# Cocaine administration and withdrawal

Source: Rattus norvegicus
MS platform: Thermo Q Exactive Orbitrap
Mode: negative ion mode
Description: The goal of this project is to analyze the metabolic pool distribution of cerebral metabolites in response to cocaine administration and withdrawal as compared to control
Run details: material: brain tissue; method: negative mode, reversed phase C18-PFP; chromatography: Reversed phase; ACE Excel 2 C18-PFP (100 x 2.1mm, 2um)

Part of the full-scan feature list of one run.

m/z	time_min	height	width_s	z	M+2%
737.3	2.25	6.1e3	3	-	-
771.4	2.25	5.8e3	3	-	-
829.1	2.25	5.7e3	4	-	-
417.2	2.26	1.8e4	2	-	-
461.2	2.26	1.2e4	3	1	-
584.1	2.26	9.0e3	2	-	-
772.3	2.26	6.1e3	5	-	-
414.2	2.26	1.4e4	2	-	-
374.1	2.26	8.0e3	2	-	-
717.0	2.26	6.5e3	2	-	-
367.2	2.27	1.4e4	2	1	-
380.2	2.27	6.5e3	2	-	-
606.1	2.27	6.5e3	2	-	-
455.1	2.28	1.8e4	2	1	-
352.2	2.28	1.1e4	2	-	-
782.4	2.28	8.3e3	5	1	-
609.0	2.28	7.1e3	2	-	-
411.3	2.28	6.7e3	2	-	-
172.1	2.29	2.3e4	2	1	-
282.2	2.29	1.7e4	2	-	-
192.1	2.29	1.2e4	3	-	-
837.0	2.29	9.3e3	4	-	-
271.1	2.29	8.8e3	2	-	-
521.2	2.29	7.2e3	2	-	-
784.1	2.30	2.6e4	2	1	-
423.2	2.30	2.2e4	2	1	26
712.4	2.30	8.8e3	2	-	-
450.3	2.30	1.6e4	4	1	22
862.6	2.30	9.9e3	2	-	-
806.3	2.30	8.8e3	3	1	-
444.0	2.30	7.6e3	3	1	26
396.2	2.31	9.6e3	7	-	-
384.3	2.31	8.5e3	2	1	-
388.3	2.31	7.3e3	6	-	-
397.2	2.32	1.2e4	2	-	-
816.5	2.32	9.6e3	3	-	-
831.3	2.32	9.1e3	5	1	-
853.0	2.32	6.2e3	3	-	-
912.1	2.32	6.0e3	4	1	-
278.0	2.32	5.7e3	2	-	-
826.4	2.32	5.6e3	5	1	-
506.1	2.33	8.5e3	2	-	-
550.2	2.33	7.9e3	2	-	-
149.0	2.33	6.0e3	5	-	-
299.0	2.33	1.4e4	2	-	-
453.0	2.33	7.4e3	4	-	-
287.0	2.33	6.3e3	2	-	-
376.1	2.34	9.8e3	2	-	-
717.1	2.34	8.0e3	3	-	-
258.1	2.35	3.0e4	2	1	-
233.1	2.35	1.0e4	2	-	-
616.9	2.35	8.3e3	2	-	-
398.1	2.35	7.2e3	2	-	-
253.2	2.35	6.4e3	2	-	-
244.0	2.36	8.6e3	3	1	-
265.2	2.36	8.2e3	1	-	-
373.1	2.37	2.6e4	3	1	-
394.1	2.38	8.9e3	2	-	-
729.8	2.38	6.7e3	2	-	-
801.7	2.39	2.0e4	4	1	-
248.1	2.39	1.9e4	2	-	-
468.2	2.39	7.7e3	2	-	-
272.1	2.39	7.6e3	2	1	-
330.2	2.39	7.6e3	2	-	-
792.9	2.39	5.7e3	6	1	-
326.1	2.40	1.8e4	4	-	-
325.1	2.40	1.3e4	2	-	-
310.2	2.40	8.6e3	2	-	-
484.1	2.40	6.9e3	2	1	-
812.4	2.40	5.9e3	2	-	-
535.3	2.40	5.9e3	4	-	-
444.1	2.40	3.9e4	2	1	-
383.2	2.40	8.4e3	2	1	-
466.2	2.40	8.3e3	2	1	-
465.2	2.40	5.6e3	3	-	-
354.2	2.41	2.9e4	2	1	-
458.1	2.41	1.1e4	2	1	-
793.7	2.41	5.8e3	4	-	-
269.1	2.42	3.9e4	2	1	-
851.2	2.42	2.7e4	3	-	-
729.1	2.42	1.2e4	3	-	-
463.3	2.43	1.0e4	2	1	-
572.1	2.43	8.7e3	3	-	-
862.2	2.43	6.5e3	2	-	-
260.1	2.44	2.8e4	2	-	-
370.2	2.44	1.3e4	2	1	-
792.4	2.44	5.8e3	5	-	-
373.1	2.44	1.7e4	2	-	-
919.5	2.44	6.6e3	4	-	-
580.2	2.45	1.2e4	2	1	24
327.1	2.45	1.0e4	2	-	-
314.1	2.45	7.8e3	2	-	-
288.2	2.45	6.7e3	2	-	-
249.1	2.45	6.0e3	2	-	-
315.1	2.45	5.6e3	3	-	-
261.1	2.46	3.1e4	2	1	13
192.1	2.46	2.7e4	2	1	-
448.8	2.46	6.4e3	2	-	-
468.2	2.47	6.3e3	4	-	-
841.0	2.47	6.2e3	2	-	-
275.1	2.48	2.1e4	2	1	-
378.2	2.48	6.2e3	2	-	-
457.1	2.48	6.0e3	2	-	-
446.2	2.48	1.8e4	2	1	-
227.1	2.48	1.0e4	2	-	-
222.1	2.48	9.2e3	2	-	-
915.1	2.48	7.8e3	6	-	-
657.3	2.49	1.2e4	3	1	27
297.1	2.49	1.0e4	2	-	-
206.1	2.49	8.7e3	3	-	-
351.1	2.50	9.1e3	3	-	-
410.1	2.50	8.0e3	3	-	-
417.3	2.50	7.8e3	4	1	-
884.6	2.51	1.6e4	4	1	-
912.2	2.51	1.3e4	4	1	-
363.1	2.51	8.2e3	2	-	-
923.7	2.51	7.9e3	5	1	-
402.2	2.51	6.5e3	2	-	-
912.6	2.52	1.7e4	4	1	-
884.2	2.52	1.1e4	6	1	-
450.3	2.52	1.1e4	2	1	19
895.4	2.52	6.4e3	5	-	-
245.1	2.53	1.7e4	2	-	-
833.6	2.53	8.6e3	3	1	-
834.2	2.53	6.2e3	8	-	-
405.2	2.53	6.0e3	3	-	-
822.6	2.54	3.1e4	3	1	-
126.1	2.55	1.8e4	2	-	-
661.5	2.55	7.7e3	2	1	-
221.0	2.56	3.2e4	2	1	-
549.3	2.56	6.8e3	2	1	-
144.0	2.57	2.9e4	2	-	-
389.2	2.57	1.3e4	2	-	-
214.1	2.57	8.3e3	2	-	-
427.3	2.57	7.1e3	3	-	-
145.0	2.57	6.9e3	2	-	-
989.4	2.57	6.5e3	4	-	-
576.2	2.58	1.2e4	4	1	-
729.7	2.59	7.3e3	4	-	-
494.2	2.59	5.6e3	4	-	-
302.2	2.59	1.0e4	2	-	-
478.2	2.59	9.0e3	5	-	-
657.4	2.59	8.1e3	2	-	-
265.2	2.59	5.7e3	2	-	-
372.2	2.59	5.6e3	4	-	-
215.1	2.60	9.8e3	3	-	-
486.2	2.60	7.1e3	4	-	-
840.3	2.60	6.1e3	3	-	-
436.2	2.61	2.6e4	3	1	-
829.0	2.61	2.4e4	3	1	-
454.0	2.61	1.0e4	3	1	-
206.7	2.61	8.6e3	3	-	-
512.1	2.61	7.5e3	4	1	-
534.1	2.61	5.8e3	5	-	-
851.2	2.62	1.8e4	2	1	-
873.2	2.62	7.9e3	3	1	-
858.1	2.63	3.0e4	3	-	-
271.2	2.63	1.3e4	3	-	-
500.3	2.63	7.3e3	3	-	-
751.1	2.63	3.7e4	2	1	11
803.8	2.63	1.7e4	2	1	24
755.3	2.63	8.8e3	3	-	-
869.1	2.63	7.5e3	4	1	-
762.2	2.63	6.1e3	7	1	-
561.2	2.63	5.6e3	3	-	-
194.2	2.64	3.2e4	2	-	-
411.2	2.64	1.6e4	2	1	-
801.1	2.64	1.2e4	3	1	-
428.8	2.64	9.0e3	1	-	-
767.1	2.64	8.3e3	4	-	-
755.0	2.65	2.6e4	2	1	-
275.1	2.65	1.6e4	2	-	-
288.2	2.65	1.3e4	2	1	-
826.1	2.65	6.2e3	4	1	-
123.0	2.66	7.6e3	2	-	-
886.8	2.67	1.0e4	1	1	-
620.0	2.67	1.2e4	3	-	-
819.4	2.67	1.1e4	3	1	-
861.7	2.67	6.9e3	1	-	-
254.1	2.67	5.8e3	1	-	-
342.3	2.68	5.9e3	3	-	-
425.1	2.69	1.5e4	6	1	-
932.7	2.69	1.3e4	3	-	-
922.9	2.69	1.1e4	2	-	-
915.3	2.69	7.6e3	4	-	-
271.2	2.71	9.8e3	3	-	-
562.2	2.71	8.3e3	3	1	-
761.1	2.71	7.8e3	2	-	-
875.1	2.71	7.1e3	2	-	-
444.1	2.71	6.5e3	4	-	-
473.2	2.71	5.9e3	5	-	-
916.7	2.71	1.7e4	3	1	-
373.1	2.71	8.3e3	2	1	-
951.7	2.71	6.2e3	3	1	-
471.3	2.72	1.1e4	2	-	-
571.2	2.72	8.7e3	3	-	-
951.3	2.72	6.3e3	3	-	-
468.2	2.72	5.9e3	3	-	-
861.1	2.73	8.4e3	3	-	-
869.1	2.73	5.6e3	7	-	-
